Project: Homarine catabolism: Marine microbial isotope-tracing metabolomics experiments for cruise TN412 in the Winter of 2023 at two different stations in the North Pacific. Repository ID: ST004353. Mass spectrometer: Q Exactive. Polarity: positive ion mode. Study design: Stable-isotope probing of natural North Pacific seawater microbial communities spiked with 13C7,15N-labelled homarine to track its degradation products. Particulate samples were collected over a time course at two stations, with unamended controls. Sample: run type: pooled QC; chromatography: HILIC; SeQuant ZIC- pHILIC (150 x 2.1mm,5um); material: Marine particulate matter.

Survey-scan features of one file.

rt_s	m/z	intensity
430	246.146	6.3e4
430	168.069	5.5e4
430	270.147	4.9e4
431	149.023	3.0e5
431	399.109	5.3e4
431	67.042	3.4e4
432	89.060	3.1e4
432	354.099	2.9e4
433	159.028	1.1e5
433	112.421	4.1e4
433	139.073	2.9e4
434	138.043	1.1e5
435	204.079	3.6e4
435	153.139	3.3e4
436	225.207	1.5e5
436	445.165	6.1e4
436	222.113	3.1e4
436	147.080	2.8e4
437	113.048	3.4e4
438	137.082	2.6e5
438	125.038	2.1e5
438	151.098	1.8e5
438	136.087	1.6e5
438	126.066	1.5e5
438	149.082	1.5e5
438	138.066	1.1e5
438	154.098	1.1e5
438	202.109	1.1e5
438	152.082	9.5e4
438	164.093	7.0e4
438	96.045	4.5e4
438	236.113	3.6e4
438	239.150	2.9e4
438	225.123	2.8e4
439	330.264	3.1e4
439	366.373	2.9e4
440	228.098	1.0e5
440	355.934	3.8e4
440	250.080	2.8e4
441	120.066	3.1e4
442	133.105	9.7e4
442	139.123	3.5e4
442	196.064	8.9e4
443	172.097	4.7e4
444	250.051	1.7e5
444	196.080	3.1e4
444	112.421	2.8e4
445	86.061	2.8e5
445	384.358	3.3e4
446	212.139	5.4e4
446	171.138	3.2e4
446	357.099	3.1e4
447	67.042	3.1e4
448	285.144	5.8e4
449	77.073	5.1e4
449	135.102	4.2e4
449	77.039	3.0e4
450	94.046	2.7e5
451	326.056	5.1e4
451	259.148	3.7e4
452	128.070	3.6e4
452	437.161	3.3e4
452	154.086	3.1e4
452	143.118	3.1e4
453	151.144	1.2e5
453	206.046	3.5e4
454	377.053	2.9e4
455	401.124	5.0e4
455	112.421	3.9e4
455	196.108	3.9e4
455	185.067	3.0e4
455	329.280	5.4e4
455	163.075	3.0e4
456	112.175	4.8e4
457	384.109	7.5e4
458	148.097	3.6e4
459	158.101	4.2e4
461	113.048	1.2e5
461	134.033	5.6e4
461	152.047	4.6e4
461	133.099	3.9e4
462	141.051	2.9e5
462	127.073	2.8e5
462	206.139	2.0e5
462	191.139	4.2e4
462	423.183	3.8e4
462	101.108	3.4e4
463	85.077	2.6e5
463	382.082	4.5e4
464	86.097	2.7e5
464	106.087	1.7e5
464	160.097	9.5e4
465	150.027	3.1e4
465	120.066	3.0e4
466	213.094	7.6e4
466	102.128	4.7e4
467	162.113	1.6e5
467	152.071	1.2e5
467	163.075	3.1e4
468	182.067	2.2e5
